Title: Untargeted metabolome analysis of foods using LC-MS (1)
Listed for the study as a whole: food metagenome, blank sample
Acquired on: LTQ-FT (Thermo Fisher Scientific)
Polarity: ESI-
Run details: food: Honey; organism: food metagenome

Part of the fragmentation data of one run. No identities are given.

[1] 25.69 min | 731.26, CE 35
ABUNDANT: 365.20

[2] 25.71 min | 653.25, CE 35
ABUNDANT: 326.10
LESS ABUNDANT: 236.03; 278.22

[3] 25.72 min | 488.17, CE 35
ABUNDANT: 173.99; 228.14; 246.10; 308.11; 398.14
LESS ABUNDANT: 156.09; 164.19; 186.22; 264.06; 470.36

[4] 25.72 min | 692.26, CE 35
ABUNDANT: 236.11; 326.07; 327.18; 365.23
LESS ABUNDANT: 237.18; 278.20; 366.18; 531.44; 602.30
LOW ABUNDANCE: 260.04

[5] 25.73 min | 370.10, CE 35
ABUNDANT: 324.20
LESS ABUNDANT: 323.15; 350.14

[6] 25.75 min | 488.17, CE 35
ABUNDANT: 174.10; 228.06; 246.02; 308.15; 398.15; 470.26
LESS ABUNDANT: 156.07; 164.12; 186.13; 263.66

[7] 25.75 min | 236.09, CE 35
ABUNDANT: 163.99

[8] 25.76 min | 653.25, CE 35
ABUNDANT: 236.82; 325.91; 327.19; 328.24; 365.43; 475.08; 492.97; 582.99; 637.09; 640.28

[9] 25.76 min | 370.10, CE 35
ABUNDANT: 323.19; 324.13
LESS ABUNDANT: 350.07

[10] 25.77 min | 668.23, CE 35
ABUNDANT: 235.91; 326.08; 327.17; 623.26
LESS ABUNDANT: 237.11; 278.25; 279.19; 487.39; 504.37; 507.12

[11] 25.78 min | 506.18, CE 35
ABUNDANT: 326.04; 416.31
LESS ABUNDANT: 164.08; 236.07; 278.06; 344.28; 391.37; 460.10; 470.46; 488.55

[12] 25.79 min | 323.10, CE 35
ABUNDANT: 100.84; 143.04; 160.96; 203.16; 233.02; 305.23
LESS ABUNDANT: 113.05; 131.00; 178.93; 221.08

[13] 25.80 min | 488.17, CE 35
ABUNDANT: 174.08; 245.74; 308.09; 398.18
LESS ABUNDANT: 155.94; 186.20; 228.11; 236.04; 264.13; 470.22

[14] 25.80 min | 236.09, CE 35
ABUNDANT: 163.97

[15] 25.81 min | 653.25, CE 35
ABUNDANT: 326.21; 327.15; 475.28; 637.24
LESS ABUNDANT: 328.15; 403.29; 466.23; 487.20; 493.38; 611.84

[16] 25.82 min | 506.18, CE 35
ABUNDANT: 326.16
LESS ABUNDANT: 164.05; 235.96; 325.40; 341.32; 344.18; 416.34; 461.34; 488.36
LOW ABUNDANCE: 470.32

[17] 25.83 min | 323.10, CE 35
ABUNDANT: 113.00; 142.93; 160.92; 221.04; 233.05; 305.21
LESS ABUNDANT: 100.90; 124.86; 178.97; 203.05

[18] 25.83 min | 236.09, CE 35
ABUNDANT: 164.00

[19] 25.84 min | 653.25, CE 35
ABUNDANT: 238.09; 326.10; 327.18; 328.09; 493.37
LESS ABUNDANT: 217.00; 366.24; 511.09; 564.93; 567.71

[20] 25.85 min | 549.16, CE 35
ABUNDANT: 459.01; 503.36
LESS ABUNDANT: 387.05; 471.22
LOW ABUNDANCE: 379.03; 489.22

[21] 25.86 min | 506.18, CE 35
ABUNDANT: 326.12
LESS ABUNDANT: 236.22; 344.24; 416.28; 446.39; 460.14
LOW ABUNDANCE: 278.14; 391.28; 470.20; 488.33

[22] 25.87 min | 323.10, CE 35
ABUNDANT: 160.98; 233.05; 305.17
LESS ABUNDANT: 100.91; 113.00; 125.08; 142.96; 179.10; 202.99; 220.96

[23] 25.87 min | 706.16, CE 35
ABUNDANT: 526.13; 616.12
LESS ABUNDANT: 349.06; 379.06; 543.84
LOW ABUNDANCE: 525.45

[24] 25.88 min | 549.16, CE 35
ABUNDANT: 459.14; 503.25
LESS ABUNDANT: 387.01; 489.11
LOW ABUNDANCE: 211.13; 379.10; 491.22; 531.11

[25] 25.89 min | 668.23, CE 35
ABUNDANT: 236.98; 326.06; 327.12; 623.22
LESS ABUNDANT: 236.06; 248.45; 277.95; 279.20; 504.27; 507.23

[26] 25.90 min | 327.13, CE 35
ABUNDANT: 237.10; 279.13
LESS ABUNDANT: 164.05; 165.07; 207.07; 236.10; 267.07; 278.22; 309.06
LOW ABUNDANCE: 101.02

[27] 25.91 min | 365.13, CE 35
ABUNDANT: 203.14
LESS ABUNDANT: 159.08
LOW ABUNDANCE: 185.07; 287.17

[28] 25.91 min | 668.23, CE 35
ABUNDANT: 326.05; 327.12
LESS ABUNDANT: 236.07; 236.98; 261.29; 277.91; 622.91; 651.19
LOW ABUNDANCE: 507.24; 579.72

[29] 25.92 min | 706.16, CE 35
ABUNDANT: 379.06; 526.21; 615.56; 616.21
LESS ABUNDANT: 544.04
LOW ABUNDANCE: 349.00; 525.39

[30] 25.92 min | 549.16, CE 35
ABUNDANT: 459.17; 503.36
LESS ABUNDANT: 379.21; 387.23; 407.19; 456.84; 476.84
LOW ABUNDANCE: 385.05

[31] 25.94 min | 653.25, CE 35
ABUNDANT: 326.15; 327.18
LESS ABUNDANT: 236.28; 237.13; 350.14; 514.11; 534.31; 551.30; 564.48; 610.15

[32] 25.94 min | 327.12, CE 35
ABUNDANT: 165.00; 236.14; 237.14; 279.06; 309.16
LESS ABUNDANT: 164.08; 207.01; 267.17; 278.02
LOW ABUNDANCE: 206.02

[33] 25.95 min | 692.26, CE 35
ABUNDANT: 326.16; 350.26; 365.27
LESS ABUNDANT: 236.01; 248.16; 260.41; 278.15; 327.12; 530.25; 601.70

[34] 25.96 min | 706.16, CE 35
ABUNDANT: 379.08; 526.12; 616.02
LESS ABUNDANT: 349.08; 525.40; 544.05

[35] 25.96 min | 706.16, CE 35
ABUNDANT: 527.21; 616.06; 617.09
LESS ABUNDANT: 379.05; 380.07; 526.09; 544.05
LOW ABUNDANCE: 349.13; 365.33; 545.04

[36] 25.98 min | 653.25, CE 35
ABUNDANT: 326.33; 327.28; 492.36; 564.46
LESS ABUNDANT: 205.98; 236.24; 278.03; 278.97; 562.38; 592.46

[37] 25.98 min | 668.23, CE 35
ABUNDANT: 326.02
LESS ABUNDANT: 236.03; 278.04

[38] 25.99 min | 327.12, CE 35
ABUNDANT: 236.00; 237.08; 279.14
LESS ABUNDANT: 163.99; 165.06; 207.09; 249.09; 267.09; 278.51; 309.16

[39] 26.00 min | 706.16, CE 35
ABUNDANT: 527.15; 616.10; 617.18
LESS ABUNDANT: 379.07; 379.98; 526.12; 544.01
LOW ABUNDANCE: 349.11; 481.17; 545.04

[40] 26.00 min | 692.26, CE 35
ABUNDANT: 236.10; 326.12; 350.26; 365.22; 530.13
LESS ABUNDANT: 248.04; 440.19; 572.28; 602.15; 630.34

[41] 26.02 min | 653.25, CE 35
ABUNDANT: 236.12; 326.05; 327.19
LESS ABUNDANT: 237.11; 259.80; 278.32; 279.32; 412.37; 564.35; 622.45

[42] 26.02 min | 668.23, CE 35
ABUNDANT: 236.06; 326.17
LESS ABUNDANT: 278.18; 503.23
LOW ABUNDANCE: 325.56

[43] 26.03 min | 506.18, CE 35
ABUNDANT: 327.19; 344.41; 416.36; 417.31; 447.21; 461.01; 489.26
LESS ABUNDANT: 326.20; 398.54; 488.27

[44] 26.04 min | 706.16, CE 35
ABUNDANT: 527.22; 616.07; 617.18
LESS ABUNDANT: 379.05; 380.11; 526.18; 544.02
LOW ABUNDANCE: 349.04; 545.21

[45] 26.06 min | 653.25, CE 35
ABUNDANT: 326.04
LESS ABUNDANT: 236.09; 278.16
LOW ABUNDANCE: 260.15

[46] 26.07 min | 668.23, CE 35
ABUNDANT: 236.03; 326.13
LESS ABUNDANT: 278.15

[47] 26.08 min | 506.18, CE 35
ABUNDANT: 301.25; 326.09; 327.13; 344.23; 387.05; 416.32; 446.26; 461.20; 488.33
LESS ABUNDANT: 417.30

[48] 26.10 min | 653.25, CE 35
ABUNDANT: 326.15
LESS ABUNDANT: 236.10; 278.21

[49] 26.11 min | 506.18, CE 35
ABUNDANT: 327.13; 416.36; 461.25; 488.95
LESS ABUNDANT: 163.87; 236.12; 326.09; 345.33; 391.49; 446.53

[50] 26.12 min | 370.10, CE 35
ABUNDANT: 324.12
LESS ABUNDANT: 323.27; 350.11

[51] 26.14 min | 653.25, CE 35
ABUNDANT: 326.14
LESS ABUNDANT: 236.07; 278.21

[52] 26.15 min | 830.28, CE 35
ABUNDANT: 326.05
LESS ABUNDANT: 235.97; 278.03; 503.15; 668.32
LOW ABUNDANCE: 308.07

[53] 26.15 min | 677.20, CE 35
ABUNDANT: 350.13; 587.16
LESS ABUNDANT: 320.16; 422.27; 452.16; 497.24; 503.27; 512.21; 515.03; 586.45

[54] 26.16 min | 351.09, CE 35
ABUNDANT: 305.15
LESS ABUNDANT: 189.11; 291.12; 320.13
LOW ABUNDANCE: 321.17; 323.17

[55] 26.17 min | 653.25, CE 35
ABUNDANT: 326.17; 326.99; 328.11; 475.23; 492.58; 493.34; 611.20
LESS ABUNDANT: 278.06; 564.99; 575.02

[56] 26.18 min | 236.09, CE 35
ABUNDANT: 164.08

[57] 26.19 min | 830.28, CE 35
ABUNDANT: 326.11
LESS ABUNDANT: 236.00; 246.13; 278.21; 503.31; 665.18; 668.28
LOW ABUNDANCE: 248.03; 264.25; 710.33

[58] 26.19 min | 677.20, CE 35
ABUNDANT: 350.22; 587.13
LESS ABUNDANT: 320.20; 422.14; 452.14; 497.19; 512.14; 515.31
LOW ABUNDANCE: 248.04; 514.54

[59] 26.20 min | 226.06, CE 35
ABUNDANT: 179.32; 179.97
LESS ABUNDANT: 182.01
LOW ABUNDANCE: 198.24

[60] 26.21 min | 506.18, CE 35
ABUNDANT: 326.02
LESS ABUNDANT: 164.08; 235.99; 278.07; 341.04; 416.16
LOW ABUNDANCE: 344.32

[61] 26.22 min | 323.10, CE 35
ABUNDANT: 100.96; 112.99; 143.05; 161.00; 233.01; 305.13
LESS ABUNDANT: 125.05; 178.97; 203.05; 221.04

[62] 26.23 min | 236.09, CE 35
ABUNDANT: 163.99

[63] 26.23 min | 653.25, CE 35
ABUNDANT: 278.00; 325.99; 327.10; 328.18; 416.12; 493.18; 581.20
LESS ABUNDANT: 267.09; 609.25; 611.53

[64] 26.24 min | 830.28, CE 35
ABUNDANT: 326.12
LESS ABUNDANT: 278.05; 503.33; 740.20
LOW ABUNDANCE: 236.07; 507.41; 668.24; 769.48

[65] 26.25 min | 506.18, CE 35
ABUNDANT: 326.13
LESS ABUNDANT: 164.10; 235.99; 278.11; 341.09
LOW ABUNDANCE: 205.99; 308.31; 416.30

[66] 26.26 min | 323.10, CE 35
ABUNDANT: 112.93; 143.05; 160.98; 179.03; 233.01; 277.06; 305.15
LESS ABUNDANT: 100.97; 203.08; 220.98

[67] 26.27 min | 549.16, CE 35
ABUNDANT: 383.20; 384.21; 503.33
LESS ABUNDANT: 366.43; 459.17; 502.70; 531.07
LOW ABUNDANCE: 291.97; 369.01

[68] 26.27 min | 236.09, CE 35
ABUNDANT: 164.01

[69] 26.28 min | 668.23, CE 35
ABUNDANT: 236.11; 326.02; 327.06
LESS ABUNDANT: 237.07; 278.15; 503.24; 504.28; 579.17; 623.35; 651.00

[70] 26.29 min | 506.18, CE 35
ABUNDANT: 326.05
LESS ABUNDANT: 236.04; 308.01; 341.06; 416.38
LOW ABUNDANCE: 163.94; 278.18; 323.09; 344.31; 488.30

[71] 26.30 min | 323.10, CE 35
ABUNDANT: 101.01; 112.99; 143.03; 161.01; 233.07; 305.20
LESS ABUNDANT: 179.01; 203.02; 221.13; 277.17

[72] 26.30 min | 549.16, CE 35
ABUNDANT: 384.09; 503.11
LESS ABUNDANT: 291.22; 292.12; 369.27; 383.17; 459.22
LOW ABUNDANCE: 519.18

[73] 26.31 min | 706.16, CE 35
ABUNDANT: 526.13; 616.01
LESS ABUNDANT: 349.13; 379.12; 543.91
LOW ABUNDANCE: 586.13

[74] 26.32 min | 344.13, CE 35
ABUNDANT: 164.03; 178.95
LESS ABUNDANT: 112.98; 142.92; 161.07
LOW ABUNDANCE: 118.97

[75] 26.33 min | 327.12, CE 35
ABUNDANT: 165.03; 207.10; 237.14; 279.10; 309.15
LESS ABUNDANT: 164.10; 206.08; 236.10; 267.15; 278.39

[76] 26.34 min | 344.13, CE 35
ABUNDANT: 164.07; 179.00
LESS ABUNDANT: 113.01; 142.93; 160.84
LOW ABUNDANCE: 119.01; 130.92; 163.43

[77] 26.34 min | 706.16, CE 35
ABUNDANT: 379.11; 526.14; 616.21
LESS ABUNDANT: 349.04; 544.04; 615.54
LOW ABUNDANCE: 525.41; 586.10

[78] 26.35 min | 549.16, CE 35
ABUNDANT: 384.12; 459.20; 503.23
LESS ABUNDANT: 383.11; 505.22
LOW ABUNDANCE: 441.16; 531.43

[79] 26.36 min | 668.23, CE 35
ABUNDANT: 236.11; 326.15; 327.13; 503.47; 504.38
LESS ABUNDANT: 237.07; 309.06; 578.93; 623.18; 625.70

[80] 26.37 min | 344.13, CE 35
ABUNDANT: 164.07; 178.93
LESS ABUNDANT: 113.01; 118.96; 143.00; 161.05

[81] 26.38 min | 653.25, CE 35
ABUNDANT: 235.89; 260.12; 326.22; 327.21; 563.98
LESS ABUNDANT: 278.26; 456.41; 492.06; 540.47; 574.87

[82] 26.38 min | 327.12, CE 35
ABUNDANT: 164.99; 207.16; 235.95; 237.01; 279.05; 309.08
LESS ABUNDANT: 164.02; 206.11; 247.24; 249.27

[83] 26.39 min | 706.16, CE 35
ABUNDANT: 526.03; 616.01
LESS ABUNDANT: 379.15
LOW ABUNDANCE: 349.14; 544.10; 586.16

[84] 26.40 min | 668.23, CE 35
ABUNDANT: 236.02; 326.09; 327.15; 503.46; 504.31; 623.14
LESS ABUNDANT: 237.13; 279.18; 350.33; 489.38

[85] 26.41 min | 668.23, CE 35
ABUNDANT: 326.05; 503.23
LESS ABUNDANT: 236.01; 278.10
LOW ABUNDANCE: 206.07

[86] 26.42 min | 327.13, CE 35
ABUNDANT: 207.16; 236.05; 237.04; 279.00; 309.19
LESS ABUNDANT: 164.01; 165.11; 205.95; 247.10; 265.11

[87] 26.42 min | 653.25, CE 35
ABUNDANT: 236.09; 236.91; 326.07; 327.04; 456.29; 564.20; 608.28; 636.40
LESS ABUNDANT: 278.36; 594.31

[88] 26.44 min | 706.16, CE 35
ABUNDANT: 527.14; 616.09; 617.11
LESS ABUNDANT: 379.02; 380.05; 526.17; 544.02
LOW ABUNDANCE: 545.15; 586.12; 587.17

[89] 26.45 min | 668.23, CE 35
ABUNDANT: 236.07; 326.11; 503.31
LESS ABUNDANT: 278.15

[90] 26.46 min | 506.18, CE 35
ABUNDANT: 323.01; 461.11
LESS ABUNDANT: 326.07; 327.20; 341.24; 342.23; 387.14; 417.23; 489.38
LOW ABUNDANCE: 346.73

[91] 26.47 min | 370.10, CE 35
ABUNDANT: 324.13
LESS ABUNDANT: 323.17; 350.13

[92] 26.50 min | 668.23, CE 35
ABUNDANT: 326.09; 503.25
LESS ABUNDANT: 236.11; 278.16
LOW ABUNDANCE: 206.11; 260.01

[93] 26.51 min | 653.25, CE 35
ABUNDANT: 326.15
LESS ABUNDANT: 236.03; 246.54; 277.99; 562.94; 634.33; 635.16
LOW ABUNDANCE: 248.36; 417.36; 606.85

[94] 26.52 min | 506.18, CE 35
ABUNDANT: 323.06; 461.15
LESS ABUNDANT: 178.86; 327.14; 341.28; 342.22; 416.80
LOW ABUNDANCE: 262.89; 326.06; 477.12

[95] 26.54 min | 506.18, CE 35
ABUNDANT: 323.13; 460.97
LESS ABUNDANT: 178.97; 327.16; 341.15; 342.10; 489.06
LOW ABUNDANCE: 237.13; 326.28; 387.32

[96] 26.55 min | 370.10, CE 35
ABUNDANT: 323.19; 324.15
LESS ABUNDANT: 350.21

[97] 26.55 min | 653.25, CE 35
ABUNDANT: 326.08; 635.31
LESS ABUNDANT: 236.04; 278.25; 308.32; 461.61; 473.04; 490.22; 518.72; 562.50

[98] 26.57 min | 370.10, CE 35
ABUNDANT: 324.20
LESS ABUNDANT: 323.28; 350.20

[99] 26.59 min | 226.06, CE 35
ABUNDANT: 180.04
LESS ABUNDANT: 178.98; 181.88
LOW ABUNDANCE: 154.05; 208.17

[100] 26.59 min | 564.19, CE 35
ABUNDANT: 518.10
LESS ABUNDANT: 353.25; 399.15
